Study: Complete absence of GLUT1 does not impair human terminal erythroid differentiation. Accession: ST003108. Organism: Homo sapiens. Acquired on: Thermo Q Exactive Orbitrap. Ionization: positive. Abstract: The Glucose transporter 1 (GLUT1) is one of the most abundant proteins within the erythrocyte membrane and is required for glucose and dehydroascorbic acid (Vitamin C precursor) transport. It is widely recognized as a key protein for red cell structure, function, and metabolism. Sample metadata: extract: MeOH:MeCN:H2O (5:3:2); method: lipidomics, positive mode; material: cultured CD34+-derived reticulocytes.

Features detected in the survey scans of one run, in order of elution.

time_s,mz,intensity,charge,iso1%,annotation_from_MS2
114,508.376,1.5e6,-,-,
114,543.343,1.3e6,-,-,
114,608.392,3.9e5,1,37,C30H59NO9P+
114,371.101,3.1e5,1,25,
114,606.413,2.1e5,-,-,
114,491.293,2.0e5,-,-,
115,428.373,1.6e6,-,-,
115,533.431,5.1e5,-,-,
115,309.326,4.9e5,-,-,
115,562.350,2.3e5,-,-,
117,464.313,1.0e6,1,27,LPE O-18:2; C23H46NO6P [M+H]+
117,270.315,7.2e5,1,20,
117,688.441,4.0e5,-,-,
117,466.329,2.9e5,-,-,
118,286.310,4.4e5,-,-,
118,496.420,2.1e5,1,26,
119,582.423,2.4e6,-,-,
119,747.484,8.0e5,1,22,
119,622.407,6.8e5,1,30,C31H61NO9P [M]+
119,532.339,4.8e5,1,40,LPE 22:3; C27H50NO7P [M+H]+
119,566.381,3.3e5,1,36,
119,430.389,2.5e5,-,-,
119,788.510,2.5e5,-,-,
119,184.073,2.3e5,-,-,
121,524.370,8.9e7,1,30,
121,546.352,3.1e6,1,30,
121,562.326,1.3e6,1,29,
121,259.169,6.5e5,1,20,C17H23O2+
121,656.423,4.5e5,-,-,
121,637.424,2.4e5,-,-,
121,452.394,2.3e5,1,35,
122,482.324,3.7e6,1,25,
122,808.568,3.0e6,1,45,
122,580.360,1.8e6,1,34,C28H55NO9P+
122,256.263,1.6e6,1,16,
122,876.522,2.8e5,1,40,
122,713.472,2.6e5,1,69,
122,830.551,2.6e5,1,51,
122,566.344,2.4e5,1,36,
123,674.462,3.1e7,1,43,
123,715.488,1.4e7,1,47,
123,267.122,1.3e6,-,-,
123,323.185,1.1e6,-,-,
123,680.420,7.4e5,-,-,
123,527.299,5.4e5,-,-,
123,354.336,5.2e5,1,27,C22H44NO2+
123,664.454,4.6e5,1,38,
123,336.326,3.6e5,1,29,
123,602.377,2.6e5,-,-,
123,550.386,2.4e5,-,-,
123,620.391,2.1e5,-,-,
124,412.389,1.5e6,1,25,
124,806.553,2.2e5,1,53,
126,358.368,2.6e6,1,24,
126,678.470,7.3e5,1,39,C35H69NO9P+
126,430.271,5.6e5,1,24,
126,371.101,5.6e5,1,26,
126,554.176,5.1e5,1,49,
126,374.363,4.7e5,-,-,
126,519.343,2.1e5,1,36,
127,510.392,1.6e6,-,-,LPC O-18:0; C26H56NO6P [M+H]+
127,538.387,4.8e5,1,30,LPC 19:0; C27H56NO7P [M+H]+
127,282.279,4.4e5,-,-,C18H36NO+
127,788.542,4.0e5,1,49,
127,508.376,3.7e5,-,-,
128,564.366,4.8e5,-,-,
128,860.528,3.0e5,1,47,
130,466.329,2.7e6,-,-,C23H48NO6P [M+H]+
131,592.397,3.2e5,1,37,
132,878.611,3.3e5,1,52,
132,832.568,2.2e5,1,49,
134,836.600,3.4e6,1,49,
134,594.413,8.8e5,1,35,
135,578.382,7.0e5,-,-,C29H57NO8P+
135,552.402,4.0e5,-,-,LPC 20:0; C28H58NO7P [M+H]+
135,363.253,2.4e5,1,26,
136,444.379,1.5e6,1,27,
136,228.196,4.6e5,-,-,
136,834.584,3.6e5,1,50,
138,790.558,3.9e6,1,47,
138,608.428,2.4e5,-,-,C31H63NO8P+
138,812.541,2.1e5,-,-,
139,284.295,1.8e6,1,19,
139,669.221,5.0e5,-,-,
139,628.194,5.0e5,1,57,
140,788.542,1.9e6,1,47,
140,385.346,9.0e5,1,30,
140,1023.650,2.4e5,1,58,
141,401.341,1.7e7,1,30,C27H45O2+
141,367.336,3.9e6,1,28,
141,310.310,4.3e5,-,-,C20H40NO+
141,381.297,3.5e5,-,-,
141,519.343,2.9e5,1,30,
141,846.591,2.0e5,1,47,
143,622.444,9.9e5,-,-,C32H65NO8P+
143,804.574,5.1e5,1,44,
143,814.558,4.4e5,1,50,
144,860.599,4.9e5,1,50,
145,492.404,5.1e5,-,-,
145,648.459,3.9e5,-,-,PC 26:1; C34H66NO8P [M+H]+
145,336.326,2.8e5,-,-,
145,399.325,2.4e5,-,-,
145,415.357,2.1e5,-,-,
147,391.284,3.4e7,1,27,
147,449.337,8.3e6,1,30,
147,149.023,7.4e6,1,8,
147,413.266,3.8e6,1,25,
147,279.159,3.4e6,1,18,
147,191.070,3.1e6,1,12,C11H11O3+
147,209.081,3.1e6,1,12,
147,429.240,1.9e6,1,26,
147,167.034,1.7e6,1,8,
147,478.389,1.6e6,1,29,
147,436.342,8.4e5,1,27,
147,810.527,8.4e5,1,55,
147,858.584,4.8e5,1,48,
147,802.557,4.6e5,1,31,
147,251.127,4.4e5,-,-,C14H19O4+
147,418.367,4.4e5,-,-,C27H48NO2+
147,826.521,4.1e5,1,48,
147,770.532,3.7e5,1,54,
147,403.357,3.7e5,-,-,
147,261.148,3.3e5,-,-,
147,786.526,2.5e5,1,49,
147,760.546,2.3e5,-,-,
148,818.589,1.1e7,1,49,
148,383.330,3.9e6,1,29,
148,371.315,3.3e6,1,24,Di(2-ethylhexyl) adipate; C22H42O4 [M+H]+
148,756.552,8.4e5,1,49,PC 34:3; C42H78NO8P [M+H]+
148,840.572,6.4e5,1,45,
148,885.547,5.5e5,1,49,
148,876.641,4.8e5,1,50,
148,629.488,3.8e5,-,-,
148,259.190,3.1e5,-,-,
148,388.342,3.0e5,-,-,
148,758.532,2.8e5,1,52,
148,844.533,2.6e5,1,46,
148,798.526,2.0e5,-,-,
149,636.459,1.3e6,1,39,PC 25:0; C33H66NO8P [M+H]+
149,1007.655,1.1e6,1,62,
149,312.326,7.7e5,-,-,C20H42NO+
149,298.310,5.2e5,-,-,
149,702.212,4.7e5,1,63,
149,966.628,3.6e5,1,50,
149,368.425,3.4e5,1,29,
149,744.552,3.2e5,1,47,
149,429.369,2.9e5,-,-,
150,774.562,5.4e6,1,46,
150,816.573,2.1e6,1,51,
150,950.634,1.0e6,1,62,
150,991.660,8.5e5,1,62,
150,796.546,4.6e5,1,46,
150,742.537,4.1e5,-,-,
152,832.614,2.1e5,1,50,
153,772.547,4.4e6,1,46,
153,714.506,6.9e5,1,47,PE 34:3; C39H72NO8P [M+H]+
153,844.604,3.1e5,1,53,
153,754.501,2.2e5,1,42,
154,338.341,1.4e7,1,24,
154,650.475,4.0e6,1,37,C34H69NO8P+
154,776.575,1.1e6,1,46,
154,832.511,1.1e6,1,49,PS 40:8; C46H74NO10P [M+H]+
154,758.568,3.8e5,1,49,
154,396.394,3.3e5,-,-,
154,788.578,3.2e5,1,47,
156,1007.661,3.3e5,-,-,
156,786.562,2.4e5,1,50,
157,798.563,2.1e6,1,51,C44H81NO9P+
157,419.315,1.0e6,1,32,
157,808.511,5.0e5,1,55,C44H74NO10P [M+H]+
157,477.368,4.2e5,1,30,
157,698.511,3.3e5,-,-,C39H73NO7P+
157,822.563,3.0e5,1,49,
157,746.510,2.1e5,1,50,
158,153.138,8.5e5,-,-,
158,369.351,6.6e5,1,30,C27H45+
158,738.506,5.0e5,-,-,
158,784.584,4.5e5,1,49,
158,824.578,4.0e5,1,57,C44H84NNaO9P+
158,782.568,3.3e5,-,-,
158,764.520,3.2e5,1,50,
158,724.525,2.6e5,1,42,
158,719.569,2.3e5,-,-,
160,934.638,7.9e6,1,63,
160,975.665,6.9e6,1,66,
160,132.138,2.5e6,-,-,
160,802.594,2.3e6,1,49,C44H85NO9P+
160,784.511,1.2e6,1,48,PS 36:4; C42H74NO10P [M+H]+
160,834.526,7.2e5,1,49,
160,722.511,6.5e5,1,42,
160,827.661,4.0e5,-,-,
160,599.502,3.3e5,1,48,
160,756.516,3.2e5,1,50,
160,808.583,2.7e5,-,-,PC 38:5; C46H82NO8P [M+H]+
160,687.543,2.4e5,-,-,
161,748.526,5.3e5,1,49,
161,366.373,3.9e5,1,26,C24H48NO+
161,433.331,3.2e5,1,28,
161,860.646,2.2e5,1,45,
161,491.384,2.0e5,-,-,
162,675.543,1.7e7,1,41,SM 32:1;O2; C37H75N2O6P [M+H]+
162,810.526,8.6e6,1,48,
162,800.578,1.7e6,1,49,
162,625.518,5.8e5,-,-,
162,782.531,2.7e5,-,-,
162,858.632,2.1e5,-,-,
163,828.608,5.5e5,1,55,
163,842.579,5.3e5,1,59,
163,786.525,4.0e5,1,43,
163,740.520,3.5e5,1,43,
163,801.549,2.7e5,-,-,
163,811.602,2.7e5,-,-,
165,701.558,1.8e7,1,43,SM 34:2;O2; C39H77N2O6P [M+H]+
165,798.527,1.1e6,1,49,PS 37:4; C43H76NO10P [M+H]+
165,704.521,4.5e5,-,-,PC 30:1; C38H74NO8P [M+H]+
165,723.486,3.1e5,1,41,
165,767.539,2.7e5,-,-,
165,728.520,2.5e5,-,-,PC 32:3; C40H74NO8P [M+H]+
166,836.542,2.8e6,1,52,PS 40:6; C46H78NO10P [M+H]+
166,429.372,1.2e6,-,-,C29H49O2+
166,862.558,1.2e6,1,52,
166,826.594,1.0e6,1,52,
166,383.330,9.5e5,1,31,
166,778.537,4.3e5,1,52,PC 36:6; C44H76NO8P [M+H]+
167,689.558,6.2e6,1,44,
167,730.536,4.9e6,1,44,
167,754.536,3.6e6,1,49,
167,627.533,2.9e6,1,48,
167,788.589,1.5e6,1,43,
167,904.589,1.5e6,-,-,
167,1267.832,1.0e6,1,83,
167,727.573,9.4e5,1,47,SM 36:3;O2; C41H79N2O6P [M+H]+
167,1283.827,6.3e5,1,80,
167,887.562,5.7e5,1,84,
167,505.399,5.5e5,1,35,
167,447.346,5.1e5,1,30,
167,884.647,2.5e5,1,52,
167,906.598,2.3e5,-,-,
169,812.542,4.1e7,1,49,
169,834.523,1.3e6,1,51,
169,385.346,1.3e6,-,-,
169,788.542,8.7e5,-,-,PS 36:2; C42H78NO10P [M+H]+
169,712.490,8.5e5,1,42,
169,715.573,6.6e5,-,-,SM 35:2;O2; C40H79N2O6P [M+H]+
169,826.557,6.3e5,1,52,
169,850.496,4.2e5,-,-,
169,737.499,3.3e5,-,-,
169,519.342,2.9e5,-,-,
169,736.490,2.5e5,-,-,
169,341.304,2.2e5,-,-,
170,780.552,9.2e6,1,50,
170,838.557,4.2e6,1,55,
170,838.604,2.3e6,1,54,
170,830.567,9.1e5,1,51,
171,703.573,9.4e7,1,44,
171,756.551,1.1e7,1,47,
171,706.536,9.1e6,-,-,PC 30:0; C38H76NO8P [M+H]+
171,462.145,8.0e6,1,39,
171,445.119,6.1e6,1,35,
171,744.551,3.4e6,1,47,C41H79NO8P+
171,814.604,2.8e6,1,53,
171,768.551,2.1e6,1,52,
171,864.573,1.1e6,1,54,
171,429.088,5.8e5,-,-,
171,629.545,3.2e5,-,-,
171,860.538,2.1e5,-,-,
172,738.505,2.8e6,1,46,
172,788.519,2.0e6,-,-,
172,890.587,5.0e5,-,-,
172,812.612,3.8e5,-,-,
172,798.565,3.3e5,-,-,
174,732.552,4.6e7,1,44,
174,806.566,3.1e7,1,50,
174,790.604,1.2e7,1,48,
174,729.588,1.2e7,1,45,SM 36:2;O2; C41H81N2O6P [M+H]+
174,864.619,8.5e6,1,55,
174,764.520,6.0e6,1,53,
174,840.572,5.6e6,1,52,
174,832.582,3.5e6,1,54,
174,770.566,2.2e6,1,50,
174,754.533,1.2e6,-,-,
174,714.505,1.1e6,1,39,
174,794.565,1.1e6,1,59,C45H81NO8P+
174,1251.836,1.0e6,-,-,
174,890.635,9.1e5,-,-,
174,828.549,7.0e5,-,-,
174,1226.805,4.6e5,1,88,
174,862.553,4.1e5,-,-,
174,856.581,3.7e5,-,-,
174,1208.795,2.8e5,1,61,
174,169.170,2.4e5,-,-,
175,758.567,3.0e8,1,47,C42H81NO8P+
175,782.566,2.8e8,1,49,
175,840.619,2.4e7,1,51,
175,804.548,4.7e6,1,50,C46H79NO8P+
175,184.073,2.5e6,1,6,
175,820.522,1.7e6,1,45,
175,796.523,1.6e6,1,45,
175,1210.809,1.4e6,1,97,
175,720.551,1.2e6,-,-,PC 31:0; C39H78NO8P [M+H]+
175,717.588,7.9e5,-,-,
175,195.639,4.5e5,2,41,
176,808.582,3.7e7,1,52,
176,816.619,2.2e7,1,51,
176,790.535,2.4e6,1,48,
176,690.504,1.4e6,1,41,
176,722.511,5.7e5,-,-,
176,858.597,4.5e5,1,53,PC 42:8; C50H84NO8P [M+H]+
176,831.570,4.4e5,-,-,
177,784.580,1.1e8,1,48,
177,740.520,5.0e7,1,46,PE 36:4; C41H74NO8P [M+H]+
177,842.634,1.5e7,1,51,
177,746.567,5.6e6,1,47,
177,716.521,5.5e6,1,43,C39H75NO8P+
177,834.598,3.7e6,1,53,PC 40:6; C48H84NO8P [M+H]+
177,866.634,3.5e6,1,59,
177,787.592,3.1e6,-,-,
177,132.138,1.5e6,-,-,
177,762.503,1.2e6,1,46,
177,804.617,5.9e5,1,60,
179,734.567,3.6e7,1,46,
179,766.536,3.4e7,1,48,
179,766.572,1.3e7,1,50,
179,796.582,7.0e6,1,50,C45H83NO8P+
179,772.582,6.0e6,1,50,
179,748.526,1.8e6,1,50,
179,824.625,1.8e6,-,-,
179,790.571,1.1e6,1,45,
179,854.634,1.0e6,-,-,
179,788.518,9.9e5,-,-,
179,369.350,8.0e5,1,30,
179,876.656,6.7e5,1,60,
179,892.650,5.5e5,-,-,
179,816.551,5.4e5,1,60,
179,153.138,5.2e5,-,-,
179,831.637,4.3e5,-,-,
179,822.597,3.4e5,-,-,
179,824.585,2.7e5,1,60,
180,768.587,4.3e7,1,50,PC O-36:4; C44H82NO7P [M+H]+
180,536.164,3.8e7,1,50,
180,792.587,1.5e7,1,53,
180,744.588,7.8e6,1,47,
180,818.602,4.5e6,1,58,PC O-40:7; C48H84NO7P [M+H]+
180,792.551,4.2e6,1,53,
180,826.640,2.8e6,1,55,
180,742.572,2.7e6,1,44,
180,731.604,2.2e6,1,48,
180,816.586,1.5e6,1,61,
180,850.640,1.0e6,1,58,
180,754.535,8.7e5,1,48,C42H77NO8P+
180,860.613,5.6e5,1,59,
180,807.636,4.5e5,-,-,
180,281.051,2.5e5,-,-,
181,760.583,3.1e8,1,47,C42H82NO8P [M+H]+
181,794.603,9.2e7,1,52,
181,818.635,2.0e7,1,52,
181,724.525,1.3e7,1,45,
181,852.656,6.7e6,1,58,
181,774.541,1.7e6,1,58,
181,799.541,9.9e5,-,-,
181,757.620,9.9e5,-,-,
181,799.599,8.1e5,-,-,
181,190.143,4.7e5,-,-,
182,810.598,7.8e7,1,51,PC 38:4; C46H84NO8P [M+H]+
182,786.598,6.5e7,1,49,
182,750.541,2.4e7,1,47,
182,868.651,9.6e6,1,54,
182,1194.815,9.4e6,1,82,
182,844.651,7.7e6,1,51,
182,718.536,5.9e6,1,45,
182,836.613,5.0e6,1,51,
182,783.635,1.8e6,-,-,
182,832.582,1.5e6,1,46,C46H84NNaO8P+
182,748.583,8.7e5,1,37,
182,772.524,5.6e5,1,51,
182,848.555,5.5e5,-,-,
182,894.665,4.8e5,-,-,
182,806.603,2.4e5,-,-,
182,390.275,2.4e5,-,-,
184,768.552,3.6e7,1,47,
184,820.617,7.7e6,1,56,
184,774.598,6.6e6,1,47,
184,809.651,6.4e6,-,-,
184,794.568,3.3e6,1,52,
184,776.557,3.2e6,1,49,
184,744.552,3.1e6,1,41,
184,782.603,2.1e6,-,-,C45H85NO7P+
184,790.534,1.4e6,-,-,
184,878.671,1.0e6,1,52,
184,627.532,9.1e5,-,-,
184,832.651,8.2e5,-,-,
184,738.541,7.5e5,-,-,
184,862.629,6.7e5,1,47,PC 42:6; C50H88NO8P [M+H]+
184,758.604,4.0e5,-,-,
184,826.605,3.7e5,-,-,
185,746.604,5.2e7,1,47,
185,804.657,4.4e6,1,46,
185,808.620,5.2e5,-,-,
185,847.637,4.4e5,-,-,
185,802.640,4.3e5,1,55,
